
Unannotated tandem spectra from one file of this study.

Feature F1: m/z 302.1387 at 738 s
mz, int
70.0288, 20
88.0393, 999
116.0707, 494
256.0969, 114
302.1389, 74
